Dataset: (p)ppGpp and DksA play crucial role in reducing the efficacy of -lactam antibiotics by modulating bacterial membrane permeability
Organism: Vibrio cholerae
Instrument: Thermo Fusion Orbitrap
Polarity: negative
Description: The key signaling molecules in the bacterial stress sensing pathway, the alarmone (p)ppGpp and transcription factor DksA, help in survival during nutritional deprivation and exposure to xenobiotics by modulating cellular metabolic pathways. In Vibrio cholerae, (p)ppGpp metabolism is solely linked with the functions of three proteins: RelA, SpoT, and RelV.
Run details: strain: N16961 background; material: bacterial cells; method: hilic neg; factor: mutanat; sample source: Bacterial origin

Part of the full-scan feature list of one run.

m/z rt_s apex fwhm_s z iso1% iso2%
420.2507 663 8.2e3 98 - - -
119.0249 666 6.6e3 117 - - -
169.0869 666 5.1e3 184 - - -
482.7610 666 5.0e3 48 - - -
152.0464 666 5.0e3 75 - - -
124.0514 666 5.0e3 41 - - -
294.8772 666 4.4e3 21 - - -
177.0920 666 4.4e3 55 - - -
125.8999 668 6.3e3 50 - - -
173.1182 668 5.6e3 168 - - -
155.0461 668 4.4e3 23 - - -
132.0202 670 4.5e3 78 - - -
320.8042 670 4.5e3 16 - - -
670.7549 670 4.3e3 12 - - -
129.0556 672 3.5e4 253 - - -
368.8931 672 1.5e4 475 - - -
510.7947 672 4.7e3 96 - - -
157.0517 672 4.7e3 23 - - -
428.8489 672 4.7e3 62 - - -
157.1233 673 2.9e4 589 - - -
606.7764 673 5.0e3 34 - - -
306.8353 675 5.0e3 27 - - -
123.0198 675 4.7e3 57 - - -
184.9943 675 4.7e3 44 - - -
604.7825 675 4.6e3 23 - - -
215.0328 675 4.4e3 66 - - -
127.0011 677 5.6e4 37 - - -
89.0242 677 5.5e4 21 - - -
572.7773 677 5.9e3 167 - - -
270.2158 677 5.4e3 214 - - -
98.9667 679 5.6e4 53 - - -
83.0249 679 3.6e4 227 - - -
299.0066 679 6.4e3 99 - - -
484.8418 679 4.5e3 27 - - -
132.0566 681 4.9e3 94 - - -
330.8798 681 4.9e3 154 - - -
408.9466 681 4.5e3 18 - - -
236.8613 684 8.5e3 289 - - -
134.9444 684 7.6e3 32 - - -
382.8864 684 5.0e3 82 - - -
191.0197 684 4.6e3 89 - - -
550.8137 686 7.7e3 147 - - -
524.7714 686 7.2e3 36 - - -
148.0515 686 5.1e3 67 - - -
452.8183 686 4.7e3 87 - - -
211.1340 688 5.1e3 76 - - -
372.8126 688 5.0e3 34 - - -
384.7839 688 4.6e3 57 - - -
108.9018 690 4.7e4 144 - - -
408.7711 690 5.6e3 94 - - -
115.0399 695 3.4e4 20 - - -
490.7740 695 6.0e3 32 - - -
89.0242 697 5.3e4 16 - - -
588.7511 698 6.2e3 60 - - -
530.8500 698 5.9e3 195 - - -
322.8014 698 4.4e3 37 - - -
135.0309 700 4.6e3 21 - - -
105.0192 702 2.9e4 333 - - -
328.8227 704 5.9e3 406 - - -
410.8264 704 4.5e3 60 - - -
143.0712 707 3.6e4 243 - - -
125.8999 707 5.8e3 55 - - -
173.0818 707 4.9e3 156 - - -
82.0296 707 4.7e3 181 - - -
183.1026 711 4.5e3 191 - - -
184.9856 713 5.1e3 14 - - -
129.0555 716 3.3e4 7 - - -
241.1810 716 7.0e3 344 - - -
98.9667 718 4.8e4 16 - - -
127.0011 718 4.8e4 34 - - -
139.0512 718 5.9e3 71 - - -
134.0358 718 5.3e3 112 - - -
101.0242 720 4.6e4 138 - - -
107.0249 720 7.4e3 161 - - -
572.8605 721 1.2e4 46 - - -
85.0293 721 5.6e3 275 - - -
220.8873 721 4.3e3 32 - - -
134.0471 723 3.9e4 83 - - -
199.0976 723 5.1e3 37 - - -
167.0712 723 5.0e3 19 - - -
338.9890 723 4.9e3 28 - - -
428.8567 725 4.8e3 48 - - -
322.7441 725 4.3e3 41 - - -
157.0869 727 3.3e4 269 - - -
460.7973 727 4.5e3 27 - - -
89.0242 728 5.5e4 32 - - -
269.2124 728 2.4e4 730 - - -
157.0509 728 4.6e3 35 - - -
118.9694 732 2.7e4 245 - - -
378.9044 732 6.5e3 35 - - -
466.8703 734 1.0e4 522 - - -
494.9576 734 4.5e3 33 - - -
452.8935 734 4.4e3 18 - - -
686.7280 734 4.3e3 18 - - -
99.0450 734 4.3e3 11 - - -
432.8728 736 9.1e3 250 - - -
410.8199 736 4.7e3 12 - - -
208.9943 736 4.4e3 30 - - -
123.0086 737 5.5e3 237 - - -
604.7826 737 5.3e3 37 - - -
272.8380 737 4.8e3 112 - - -
662.7675 737 4.7e3 9 - - -
133.9496 737 4.5e3 34 - - -
267.1968 739 5.4e3 106 - - -
215.0328 739 5.1e3 12 - - -
139.0512 739 5.0e3 30 - - -
236.9714 741 5.2e3 297 - - -
326.1879 741 5.2e3 108 - - -
130.9571 741 4.7e3 21 - - -
654.8638 741 4.4e3 60 - - -
157.9941 743 5.4e4 237 - - -
158.9700 743 2.9e4 113 - - -
444.8232 743 6.4e3 83 - - -
129.0192 743 5.2e3 85 - - -
140.0351 743 4.7e3 99 - - -
234.9759 746 1.4e4 693 - - -
127.0011 748 5.1e4 55 - - -
165.0192 748 2.4e4 725 - - -
116.9594 748 8.7e3 248 - - -
588.7514 748 6.1e3 39 - - -
172.1059 748 4.9e3 140 - - -
572.7773 748 4.8e3 19 - - -
416.8414 750 7.2e3 225 - - -
118.9516 750 4.6e3 69 - - -
121.0405 750 4.6e3 58 - - -
129.0556 753 3.4e4 48 - - -
468.7923 753 5.2e3 253 - - -
155.0713 753 4.7e3 94 - - -
180.8400 760 7.6e3 41 - - -
125.8996 762 4.6e3 44 - - -
550.7955 765 4.7e3 48 - - -
122.0358 767 7.2e3 159 - - -
267.1968 767 5.0e3 37 - - -
378.8648 767 4.8e3 41 - - -
370.8907 773 7.7e3 397 - - -
476.8817 773 5.3e3 46 - - -
150.9479 773 4.5e3 43 - - -
108.9018 774 5.1e4 85 - - -
460.7973 774 5.8e3 92 - - -
135.0310 774 4.9e3 67 - - -
177.0920 774 4.3e3 34 - - -
506.8054 776 7.0e3 71 - - -
272.9697 776 5.9e3 69 - - -
148.0515 776 5.0e3 53 - - -
152.0464 776 4.5e3 187 - - -
75.0086 778 3.0e4 299 - - -
123.9019 780 1.2e4 287 - - -
136.0515 781 6.4e3 143 - - -
96.9599 781 4.9e3 119 - - -
380.8895 781 4.7e3 39 - - -
352.9971 781 4.6e3 32 - - -
506.7483 783 4.4e3 16 - - -
392.7970 785 5.3e3 32 - - -
111.0086 785 4.5e3 78 - - -
185.1183 789 1.4e4 741 - - -
139.0511 789 5.0e3 87 - - -
322.7442 789 4.9e3 64 - - -
444.9412 789 4.6e3 145 - - -
346.9283 789 4.6e3 14 - - -
588.7514 790 5.1e3 9 - - -
378.8646 790 4.8e3 18 - - -
396.8579 792 4.7e3 12 - - -
132.0202 792 4.6e3 53 - - -
410.8263 794 5.2e3 67 - - -
127.0011 796 4.4e4 18 - - -
135.0310 796 4.8e3 39 - - -
476.8627 796 4.4e3 34 - - -
482.7609 796 4.4e3 74 - - -
187.0098 797 7.2e3 258 - - -
83.0249 799 4.0e4 145 - - -
129.0555 799 3.4e4 9 - - -
248.8688 799 5.8e3 191 - - -
112.0402 799 5.8e3 139 - - -
299.0066 799 5.2e3 148 - - -
352.9971 801 4.4e3 25 - - -
98.9667 803 5.0e4 11 - - -
121.0405 803 6.0e3 27 - - -
474.9407 803 5.0e3 32 - - -
173.5483 805 4.6e3 12 - - -
128.9594 806 6.4e3 120 - - -
272.8381 806 5.1e3 67 - - -
604.7827 808 4.7e3 30 - - -
108.0203 810 4.9e3 272 - - -
294.9032 812 4.5e4 660 - - -
588.8346 812 7.0e3 454 - - -
108.9018 813 5.4e4 16 - - -
125.8992 813 5.7e3 72 - - -
330.8798 813 5.1e3 39 - - -
254.9422 813 4.5e3 35 - - -
280.9274 817 5.1e3 350 - - -
120.9276 817 4.6e3 50 - - -
115.0399 819 4.1e4 129 - - -
134.0471 819 3.9e4 30 - - -
144.0746 819 4.6e3 42 - - -
136.9414 819 4.4e3 127 - - -
352.2132 820 4.6e3 43 - - -
150.9479 820 4.5e3 81 - - -
203.0230 822 1.2e4 458 - - -
408.7711 822 4.9e3 172 - - -
272.9697 824 4.9e3 41 - - -
662.7672 824 4.3e3 43 - - -
108.9018 826 5.0e4 9 - - -
127.0011 826 4.3e4 50 - - -
438.8679 826 4.8e3 16 - - -
254.8907 829 6.5e3 292 - - -
548.8159 831 9.9e3 572 - - -
120.0565 831 4.8e3 182 - - -
227.9829 831 4.5e3 30 - - -
338.7755 833 4.8e3 44 - - -
352.9971 833 4.6e3 60 - - -
214.9495 835 5.3e3 159 - - -
134.0358 835 5.3e3 110 - - -
145.0869 836 1.1e4 443 - - -
372.8126 836 5.4e3 97 - - -
132.0202 836 4.4e3 58 - - -
492.8553 838 4.5e3 35 - - -
622.7495 845 4.7e3 69 - - -
115.0399 847 3.8e4 53 - - -
83.0249 847 3.6e4 44 - - -
648.7909 847 5.5e3 180 - - -
514.8186 847 4.5e3 98 - - -
392.8803 849 2.6e4 573 - - -
98.9667 851 4.9e4 23 - - -
352.2132 851 4.6e3 41 - - -
172.1060 852 6.1e3 65 - - -
141.0555 852 5.3e3 188 - - -
125.9000 852 4.5e3 72 - - -
542.7431 854 4.8e3 32 - - -
134.0471 856 3.8e4 30 - - -
127.0011 858 3.9e4 7 - - -
98.0246 858 2.6e4 299 - - -
372.8126 859 4.9e3 47 - - -
143.0712 861 3.6e4 196 - - -
125.0355 861 1.3e4 411 - - -
158.0902 861 5.8e3 54 - - -
473.2184 861 5.8e3 61 - - -
164.0208 861 5.7e3 174 - - -
208.9943 861 4.8e3 70 - - -
238.8011 861 4.4e3 23 - - -
432.8155 863 6.7e3 122 - - -
414.8502 863 4.7e3 18 - - -
158.9700 865 2.8e4 327 - - -
173.0818 865 5.7e3 18 - - -
272.9697 865 5.1e3 89 - - -
82.0296 866 5.3e3 136 - - -
96.9599 866 5.1e3 177 - - -
126.0183 866 4.4e3 14 - - -
290.9358 866 4.3e3 24 - - -
322.7442 868 5.9e3 32 - - -
670.8376 868 5.7e3 67 - - -
99.0198 868 4.5e3 166 - - -
98.9667 870 5.0e4 12 - - -
406.9494 870 5.9e3 16 - - -
392.7972 870 4.6e3 21 - - -
400.7579 873 4.9e3 54 - - -
177.0920 873 4.4e3 40 - - -
392.9378 875 1.4e4 564 - - -
98.9667 877 5.1e4 17 - - -
75.0086 877 3.7e4 104 - - -
134.9444 877 5.9e3 72 - - -
211.1340 877 4.7e3 44 - - -
320.7469 877 4.3e3 23 - - -
141.0304 879 4.5e3 126 - - -
448.8468 880 8.3e3 37 - - -
142.0508 880 7.6e3 250 - - -
129.0192 880 5.8e3 104 - - -
94.0296 880 4.9e3 55 - - -
131.0348 882 6.7e3 75 - - -
159.9922 884 7.4e3 16 - - -
136.9414 884 5.4e3 161 - - -
232.9756 884 5.4e3 127 - - -
123.0198 884 5.1e3 278 - - -
648.7909 885 5.1e3 70 - - -
114.0559 885 4.3e3 40 - - -
134.0471 887 4.0e4 47 - - -
129.0555 887 3.6e4 15 - - -
127.0011 889 3.8e4 10 - - -
412.9574 889 8.7e3 173 - - -
93.0092 889 6.5e3 173 - - -
476.8626 891 4.5e3 14 - - -
214.9495 891 4.5e3 38 - - -
194.9556 893 5.7e3 58 - - -
296.9013 894 1.2e4 590 - - -
482.8442 894 7.7e3 339 - - -
338.7754 894 4.4e3 30 - - -
101.0242 896 4.9e4 129 - - -
624.7463 896 4.6e3 74 - - -
115.0399 898 3.9e4 10 - - -
88.0038 898 7.5e3 175 - - -
295.9065 898 4.4e3 16 - - -
180.8400 899 6.4e3 74 - - -
111.0086 899 5.7e3 119 - - -
127.0011 901 4.1e4 12 - - -
348.7863 901 5.0e3 79 - - -
171.1026 905 3.5e4 289 - - -
112.0515 905 4.6e3 18 - - -
116.9723 906 5.8e4 21 - - -
135.0311 906 4.4e3 79 - - -
83.0249 908 3.1e4 53 - - -
129.0556 910 3.8e4 82 1 12 -
143.0712 910 3.5e4 74 - - -
286.8901 910 2.0e4 575 - - -
127.0763 910 6.4e3 243 - - -
280.8876 912 7.7e3 19 - - -
132.0202 912 5.8e3 44 - - -
622.7493 912 4.7e3 19 - - -
127.0011 914 4.0e4 33 - - -
330.8798 914 5.1e3 33 - - -
630.8198 914 4.6e3 47 - - -
416.8989 914 4.4e3 11 - - -
604.7828 915 4.5e3 84 - - -
111.0450 915 4.3e3 24 - - -
218.0065 917 1.2e4 359 - - -
202.0289 917 6.6e3 145 - - -
352.2131 919 5.4e3 84 - - -
306.8534 922 5.1e3 49 - - -
312.9269 924 5.9e3 147 - - -
670.8376 924 4.8e3 98 - - -
213.1860 924 4.5e3 201 - - -
108.9018 926 5.5e4 191 - - -
98.9667 928 5.7e4 60 - - -
116.9723 928 5.7e4 16 - - -
134.9444 929 5.7e3 54 - - -
236.9714 929 4.7e3 14 - - -
101.0242 931 4.6e4 21 - - -
458.7998 931 6.3e3 159 - - -
176.9359 931 5.3e3 24 - - -
468.8679 931 5.3e3 79 - - -
230.9235 933 7.6e3 23 - - -
250.9817 933 4.5e3 164 - - -
212.8741 933 4.3e3 19 - - -
566.7876 936 7.1e3 67 - - -
129.0304 936 4.7e3 21 - - -
199.0976 936 4.6e3 65 - - -
113.0606 938 5.3e3 28 - - -
392.7971 938 4.3e3 17 - - -
202.0263 940 1.1e4 437 - - -
169.0869 942 6.3e3 60 - - -
114.0559 942 4.6e3 17 - - -
338.7755 942 4.3e3 80 - - -
115.0399 943 4.0e4 74 - - -
173.0819 943 4.4e3 124 - - -
134.0471 945 4.2e4 59 - - -
159.1025 945 8.8e3 357 - - -
514.8184 945 4.4e3 21 - - -
352.9971 945 4.3e3 30 - - -
622.7497 945 4.3e3 21 - - -
127.0399 947 6.3e3 169 - - -
157.0519 947 5.0e3 14 - - -
140.0352 947 4.9e3 128 - - -
202.9874 949 1.3e4 323 - - -
388.9128 949 6.7e3 18 - - -
102.9566 949 5.1e3 101 - - -
662.7672 949 4.9e3 80 - - -
152.0464 952 4.6e3 35 - - -
510.9344 952 4.5e3 56 - - -
202.9604 954 5.7e3 364 - - -
272.8380 954 5.0e3 49 - - -
177.0920 954 4.5e3 56 - - -
98.9667 956 5.5e4 54 - - -
101.0242 957 4.6e4 26 1 7 -
299.0025 957 7.6e3 16 - - -
604.7827 957 4.7e3 30 - - -
171.1026 959 3.5e4 46 - - -
105.0192 959 2.9e4 149 - - -
112.0231 959 6.0e3 37 - - -
272.9697 959 4.6e3 31 - - -
176.9810 961 7.8e3 25 - - -
157.0508 961 4.9e3 195 - - -
348.7863 961 4.4e3 75 - - -
111.0086 963 5.1e3 28 - - -
135.0310 963 5.0e3 73 - - -
212.8740 963 4.3e3 7 - - -
157.9941 964 4.9e4 81 - - -
492.8369 964 6.4e3 47 - - -
113.0606 966 5.9e3 164 - - -
183.1026 966 5.0e3 96 - - -
139.0512 966 4.3e3 24 - - -
386.8648 970 9.6e3 167 - - -
125.9000 970 5.7e3 29 - - -
220.9960 970 4.4e3 121 - - -
240.7983 971 4.6e3 12 - - -
75.0086 973 4.3e4 54 - - -
127.0011 975 4.0e4 24 - - -
236.9714 977 5.2e3 214 - - -
199.0976 978 4.7e3 42 - - -
400.7578 978 4.4e3 49 - - -
272.9135 983 6.0e3 49 - - -
262.9553 983 5.7e3 49 - - -
167.0713 983 5.1e3 68 - - -
137.0243 985 8.7e3 415 - - -
476.8627 985 4.7e3 19 - - -
306.8535 985 4.7e3 89 - - -
112.8969 985 4.5e3 63 - - -
130.9571 989 5.1e3 49 - - -
129.0556 992 3.5e4 14 1 12 -
314.9803 992 1.1e4 348 - - -
408.7710 992 4.6e3 52 - - -
486.8899 992 4.5e3 19 - - -
75.0086 994 4.6e4 21 - - -
